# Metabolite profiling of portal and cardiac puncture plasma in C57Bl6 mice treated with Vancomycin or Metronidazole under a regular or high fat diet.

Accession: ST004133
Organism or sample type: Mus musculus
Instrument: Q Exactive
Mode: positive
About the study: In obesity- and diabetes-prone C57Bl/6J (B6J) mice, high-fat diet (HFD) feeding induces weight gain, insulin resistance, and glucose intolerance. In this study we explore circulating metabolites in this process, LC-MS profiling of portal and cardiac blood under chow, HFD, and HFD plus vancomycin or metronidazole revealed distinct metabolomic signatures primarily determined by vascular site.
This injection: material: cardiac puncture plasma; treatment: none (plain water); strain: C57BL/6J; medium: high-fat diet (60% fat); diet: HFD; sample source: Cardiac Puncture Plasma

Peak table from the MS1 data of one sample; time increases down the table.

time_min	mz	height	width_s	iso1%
2.47	220.070	2.3e5	6	16
2.48	258.095	1.9e5	15	-
2.50	216.194	1.3e6	6	-
2.50	170.117	9.2e5	10	-
2.50	332.252	5.4e5	18	-
2.50	269.184	4.8e5	23	-
2.50	223.987	3.4e5	115	-
2.50	372.125	5.8e5	13	-
2.50	256.189	2.2e5	8	-
2.51	274.199	8.8e5	8	-
2.51	259.061	5.3e5	7	6
2.52	144.981	3.4e5	1	-
2.52	146.980	2.6e5	1	-
2.52	272.184	2.0e5	15	-
2.53	158.117	1.8e5	16	-
2.53	132.101	3.1e6	17	7
2.53	114.029	3.0e5	13	-
2.53	461.855	2.3e5	12	-
2.53	463.853	2.0e5	13	-
2.54	223.026	6.4e5	22	-
2.54	251.184	5.0e5	13	14
2.54	260.053	1.9e5	7	-
2.54	188.127	4.5e5	11	-
2.54	242.173	4.4e5	11	-
2.54	390.135	2.4e5	13	-
2.56	86.096	5.0e5	19	6
2.56	342.042	1.9e5	54	-
2.58	319.126	1.9e5	18	-
2.59	171.075	3.4e5	15	-
2.59	260.184	3.0e5	11	-
2.59	156.101	1.4e6	18	-
2.59	128.106	3.5e5	20	-
2.59	247.053	1.1e6	10	10
2.59	250.986	3.0e5	57	-
2.60	151.005	8.1e5	23	-
2.60	295.046	2.3e5	20	-
2.61	177.090	1.1e6	9	13
2.63	334.073	2.9e5	7	-
2.63	288.079	2.5e5	9	-
2.66	117.090	1.8e5	15	-
2.67	193.143	1.1e6	14	-
2.68	338.048	4.9e5	57	-
2.68	228.158	3.1e5	14	-
2.68	264.132	2.7e5	14	-
2.68	244.062	1.9e5	51	-
2.68	200.127	2.9e5	16	-
2.69	135.101	3.5e5	78	-
2.70	194.080	1.6e6	13	10
2.70	221.091	7.7e5	14	-
2.70	220.078	2.9e5	14	-
2.72	219.075	2.8e6	15	-
2.72	273.096	6.0e5	16	-
2.72	236.101	3.4e5	15	-
2.72	336.051	2.9e5	56	-
2.72	784.659	2.7e5	13	54
2.76	235.089	2.4e5	17	-
2.77	262.092	1.8e5	16	-
2.78	234.086	1.8e6	17	-
2.78	260.076	4.8e5	15	12
2.78	259.187	3.3e5	10	16
2.79	174.112	4.0e5	15	14
2.79	233.091	3.3e5	14	-
2.79	199.143	2.2e5	7	12
2.80	128.053	4.1e5	20	-
2.81	74.060	5.8e5	10	-
2.82	232.117	3.0e5	18	-
2.82	340.045	4.2e5	55	-
2.83	263.104	3.9e5	16	-
2.84	217.055	2.8e6	17	-
2.84	247.106	2.3e6	15	14
2.84	243.096	7.1e5	20	-
2.84	700.566	3.5e5	15	40
2.84	186.112	2.3e5	14	-
2.84	174.050	2.3e6	17	-
2.85	237.168	3.6e5	19	-
2.86	249.081	4.0e5	17	-
2.87	218.059	2.1e5	16	-
2.87	294.139	4.0e5	17	13
2.87	181.052	3.1e5	18	-
2.88	144.981	2.8e5	1	-
2.88	146.980	2.0e5	1	-
2.89	76.272	3.5e5	5	-
2.91	76.272	3.8e5	2	-
2.91	499.054	2.2e5	55	-
2.91	210.111	1.8e5	12	-
2.91	444.054	2.9e5	54	-
2.92	165.111	3.3e5	16	-
2.92	266.058	3.6e5	16	-
2.92	137.070	2.8e5	10	-
2.93	713.061	5.9e5	54	-
2.93	76.272	4.4e5	2	-
2.93	709.067	2.5e5	55	-
2.94	76.271	2.9e5	3	-
2.94	106.065	4.5e5	12	-
2.94	337.173	3.9e5	20	22
2.96	76.271	3.3e5	3	-
2.97	221.120	7.8e5	18	-
2.97	448.048	2.3e5	54	-
2.98	99.043	4.2e5	22	-
2.98	81.033	3.8e5	20	-
2.99	117.054	6.8e5	11	-
2.99	179.127	5.6e5	19	10
2.99	446.051	3.5e5	55	-
3.00	715.058	4.5e5	55	-
3.00	114.037	5.5e5	22	-
3.00	711.064	4.7e5	54	-
3.03	133.049	2.8e5	21	-
3.05	97.039	3.3e5	14	-
3.05	160.132	2.2e5	18	-
3.05	86.096	3.7e5	6	-
3.06	171.050	2.1e5	17	-
3.08	91.021	2.1e5	11	-
3.08	154.060	1.9e5	21	-
3.09	285.045	1.8e5	53	-
3.10	203.076	4.1e5	17	-
3.10	76.384	2.0e5	17	-
3.10	347.121	1.3e6	21	20
3.10	246.078	3.5e5	22	-
3.10	128.045	3.4e5	18	-
3.11	111.055	7.2e5	4	-
3.11	717.055	2.7e5	55	-
3.12	117.054	5.1e5	9	-
3.12	131.117	8.5e5	9	-
3.12	208.096	2.0e5	13	17
3.14	144.981	2.7e5	1	-
3.15	86.096	4.4e5	15	-
3.17	111.055	7.1e5	2	-
3.17	76.384	2.3e5	3	-
3.18	212.163	6.5e5	17	-
3.19	194.047	2.1e5	12	-
3.19	131.117	8.9e5	11	9
3.19	111.055	5.9e5	5	-
3.20	251.101	6.1e5	14	-
3.20	269.184	1.9e6	20	-
3.21	668.453	4.3e5	24	43
3.21	331.268	3.2e5	20	-
3.21	689.473	3.4e5	26	13
3.21	76.384	2.4e5	2	-
3.21	686.510	2.3e5	6	43
3.22	708.445	4.4e5	14	-
3.22	76.271	5.0e5	24	-
3.22	731.522	4.6e5	13	41
3.24	292.172	4.5e5	15	13
3.24	270.187	2.8e5	19	11
3.24	76.384	2.6e5	3	-
3.27	291.168	2.7e6	18	-
3.27	76.272	6.9e5	23	-
3.28	223.153	8.8e5	19	-
3.28	76.384	2.5e5	2	-
3.28	146.080	1.9e5	15	-
3.32	86.096	1.9e5	5	-
3.35	632.166	2.1e6	11	43
3.35	685.169	1.1e6	11	40
3.35	74.096	4.5e5	2	-
3.35	74.351	3.2e5	5	-
3.35	74.350	2.0e5	4	-
3.37	76.272	4.1e5	4	-
3.37	688.169	1.8e5	10	-
3.37	114.091	1.5e6	3	-
3.37	614.176	6.5e5	9	-
3.37	657.199	3.1e5	9	42
3.37	634.174	2.3e5	9	17
3.37	665.164	1.9e5	9	-
3.38	667.179	5.7e5	9	37
3.38	144.981	3.1e5	8	-
3.38	672.175	1.1e6	9	22
3.38	684.138	3.7e5	6	-
3.38	74.351	3.4e5	4	-
3.38	615.180	2.7e5	8	-
3.38	654.126	2.5e5	9	-
3.38	619.158	1.9e5	8	-
3.39	687.166	4.0e5	11	-
3.39	700.132	3.2e5	7	-
3.39	611.245	2.4e5	7	35
3.40	671.172	3.2e6	9	-
3.40	668.143	1.7e6	10	32
3.40	652.149	1.6e6	9	38
3.40	774.214	4.5e5	7	47
3.40	116.045	4.8e5	5	-
3.40	655.152	1.9e5	8	-
3.40	685.140	1.8e5	5	62
3.41	674.129	2.1e5	11	-
3.42	199.143	1.1e6	17	12
3.42	165.111	6.1e5	18	-
3.44	114.091	2.0e6	4	7
3.44	667.135	1.5e6	11	-
3.44	631.158	3.9e5	11	-
3.44	697.205	3.3e5	13	48
3.45	74.060	2.7e5	14	-
3.47	666.126	4.2e5	10	-
3.47	669.130	3.7e5	9	-
3.47	651.139	2.9e5	14	-
3.49	703.135	5.6e5	7	-
3.49	208.063	4.3e5	10	8
3.49	650.132	4.0e5	7	-
3.49	132.065	2.5e5	13	-
3.49	702.104	1.8e5	7	-
3.49	705.132	3.6e5	7	38
3.50	704.137	2.3e5	8	-
3.51	131.056	1.8e5	4	-
3.54	231.071	1.2e6	16	8
3.54	114.054	3.1e5	12	-
3.57	131.056	2.6e5	8	-
3.57	199.045	2.3e5	16	-
3.57	211.188	1.1e6	15	11
3.60	156.039	2.5e5	16	-
3.60	281.194	2.5e5	20	-
3.62	116.045	2.3e6	14	-
3.62	188.066	7.5e5	17	7
3.62	181.032	4.6e5	12	-
3.62	124.058	6.7e5	1	-
3.63	211.070	2.7e5	16	-
3.63	86.096	2.5e5	1	-
3.65	115.050	5.2e5	10	-
3.65	121.068	2.9e5	12	-
3.66	115.050	5.6e5	2	-
3.66	131.056	2.2e5	3	-
3.67	337.180	1.8e5	12	-
3.68	123.051	2.3e5	2	-
3.69	247.091	9.8e5	18	-
3.69	129.065	5.8e5	7	-
3.69	514.151	2.2e5	13	-
3.69	123.050	3.2e5	4	-
3.69	275.104	2.0e5	16	-
3.69	216.122	2.0e5	14	-
3.70	338.176	3.1e5	12	-
3.70	410.177	2.6e5	12	-
3.70	409.181	2.1e5	13	-
3.71	309.149	9.9e5	11	-
3.71	250.986	3.7e5	56	-
3.71	513.155	2.3e5	13	-
3.72	226.142	2.0e5	13	-
3.73	115.050	6.0e5	6	-
3.73	124.052	3.5e5	11	-
3.73	310.145	1.8e6	12	-
3.73	308.129	7.5e5	11	10
3.73	192.090	5.5e5	9	-
3.73	293.119	4.9e5	12	-
3.73	292.122	2.7e5	12	-
3.73	529.357	2.5e5	8	32
3.73	211.116	1.9e5	8	-
3.73	414.118	1.0e6	13	-
3.74	413.122	8.5e5	12	-
3.74	311.148	2.1e5	10	-
3.75	208.098	5.2e5	11	-
3.75	307.133	3.7e5	11	-
3.75	210.113	2.9e6	8	-
3.75	147.076	6.5e5	14	7
3.76	193.087	2.1e6	8	6
3.76	209.117	7.3e5	9	-
3.76	412.125	2.5e5	10	-
3.77	185.127	7.1e5	12	12
3.77	130.049	6.4e5	15	-
3.77	342.116	3.1e5	10	20
3.77	315.087	2.3e5	10	-
3.77	157.066	2.2e5	8	-
3.77	158.080	1.9e5	11	-
3.77	175.076	1.9e5	8	-
3.78	199.107	2.4e5	12	-
3.78	238.144	2.4e5	9	-
3.78	341.120	1.9e5	9	-
3.78	312.093	2.4e5	9	-
3.79	313.089	1.7e6	10	-
3.82	162.075	2.2e5	14	-
3.83	248.111	4.9e5	15	14
3.83	132.065	2.4e5	10	-
3.83	133.085	2.8e5	18	-
3.84	175.086	1.4e6	2	-
3.84	209.137	1.0e6	15	-
3.84	303.124	1.8e5	16	-
3.86	302.121	1.2e6	16	-
3.87	175.086	1.9e6	2	-
3.87	152.099	2.8e5	15	-
3.90	176.089	2.2e5	10	-
3.91	168.122	8.5e5	16	-
3.91	230.101	4.4e5	13	-
3.91	162.054	1.9e5	11	-
3.91	173.077	1.8e5	14	-
3.92	89.059	2.9e5	17	-
3.92	184.985	2.6e5	55	-
3.92	86.060	2.0e5	8	-
3.93	123.055	1.3e6	3	-
3.94	212.091	1.9e5	13	-
3.97	755.553	2.9e5	11	-
3.97	499.289	2.2e5	12	15
3.98	250.092	1.0e6	12	11
3.98	498.285	7.5e5	13	-
3.99	480.275	7.0e5	12	29
4.00	139.049	1.2e6	10	-
4.00	121.039	4.9e5	10	-
4.01	146.059	1.3e6	9	10
4.05	369.349	2.8e5	10	34
4.05	284.205	2.7e5	14	-
4.05	267.178	6.6e5	14	-
4.10	107.052	3.3e5	11	-
4.12	342.246	2.9e5	11	20
4.12	225.158	2.7e5	7	-
4.13	194.047	8.0e5	9	-
4.13	190.106	3.3e5	7	-
4.13	189.061	4.2e5	13	-
4.13	178.052	2.0e5	6	-
4.13	203.077	1.8e5	7	-
4.14	130.049	9.2e5	7	6
4.14	188.073	4.9e5	21	11
4.14	214.179	3.9e5	7	-
4.14	669.175	2.8e5	11	42
4.14	717.158	2.1e5	5	33
4.15	116.053	1.0e6	3	-
4.15	194.065	9.7e5	7	6
4.15	327.137	2.1e5	7	-
4.16	146.055	4.1e5	7	-
4.16	134.057	3.0e5	6	-
4.16	147.076	2.6e5	7	-
4.16	155.042	2.6e5	5	-
4.16	147.050	2.5e5	13	-
4.16	228.194	2.1e5	9	-
4.16	470.348	2.0e5	12	-
4.16	231.071	2.0e5	8	-
4.16	128.045	2.0e5	8	-
4.16	234.132	1.9e5	11	-
4.16	232.189	1.9e5	6	-
4.16	134.063	1.8e6	6	2
4.16	267.057	1.2e6	6	9
4.16	499.054	6.7e5	44	-
4.16	73.039	1.8e5	5	-
4.17	141.017	2.1e6	1	-
4.17	478.792	3.6e5	5	16
4.17	104.045	2.8e5	8	-
4.17	135.064	2.8e5	6	-
4.18	479.830	3.0e6	7	10
4.18	480.790	1.0e6	6	10
4.18	501.051	4.9e5	45	-
4.18	162.054	4.3e5	8	-
4.18	484.785	3.3e5	6	-
4.18	400.288	2.2e5	9	-
4.18	510.203	2.0e5	4	27
4.18	159.028	6.7e5	10	-
4.18	503.866	3.5e5	7	14
4.19	204.086	5.9e5	12	-
4.19	144.065	3.8e5	12	-
4.19	219.075	3.2e5	17	-
4.19	441.327	2.1e5	12	61
4.19	287.108	2.0e5	7	-
4.19	158.080	6.0e5	7	-
4.19	505.864	3.6e5	7	-
4.19	503.048	2.6e5	39	-
4.20	283.173	2.8e5	59	-
4.20	282.153	2.4e5	6	-
4.21	141.017	2.3e6	4	7
4.21	177.038	3.4e5	9	-
4.22	85.039	2.1e5	10	-
4.26	212.148	4.3e5	11	12
4.26	181.037	1.9e5	46	-
4.27	209.055	1.9e6	13	10
4.27	340.045	1.5e6	49	-
4.27	202.070	5.2e5	15	-
4.27	442.057	3.7e5	48	-
4.27	395.045	2.1e5	45	-
4.27	338.048	1.8e6	51	-
4.27	446.051	1.1e6	48	-
4.27	497.057	5.3e5	44	-
4.27	391.051	4.3e5	46	-
4.27	130.158	1.1e6	17	-
4.27	444.054	1.0e6	50	-
4.27	336.051	9.2e5	49	-
4.27	155.044	8.4e5	11	-
4.27	217.103	6.9e5	10	11
4.27	179.044	5.3e5	13	-
4.27	271.091	2.5e5	9	-
4.27	298.095	2.5e5	8	-
4.27	286.101	2.2e5	10	-
4.27	180.101	2.0e5	7	-
4.28	719.052	3.7e5	40	-
4.28	154.060	4.2e5	11	-
4.28	287.042	4.0e5	47	-
4.29	713.061	1.8e6	49	-
4.29	711.064	1.6e6	49	13
4.29	448.048	7.4e5	48	-
4.29	285.045	5.9e5	48	-
4.29	184.060	4.8e5	14	-
4.29	283.048	3.9e5	47	-
4.29	450.045	3.8e5	46	-
4.29	374.090	3.5e5	7	-
4.29	389.054	1.8e5	42	-
4.29	166.049	4.2e5	9	-
4.31	393.048	4.0e5	49	-
4.31	186.075	3.9e5	11	-
4.31	495.060	1.9e5	39	-
4.31	168.065	1.9e5	10	-
4.31	344.225	1.9e5	69	-
4.31	280.091	2.1e5	6	15
4.32	154.068	4.4e5	6	9
4.34	286.074	1.1e6	9	5
4.35	138.054	5.8e5	9	8
4.36	342.042	6.2e5	48	-
4.36	177.043	5.9e5	48	-
4.36	118.086	3.7e5	6	7
4.36	554.053	2.0e5	23	-
4.36	334.073	1.9e5	6	-
4.37	714.058	2.2e5	33	-
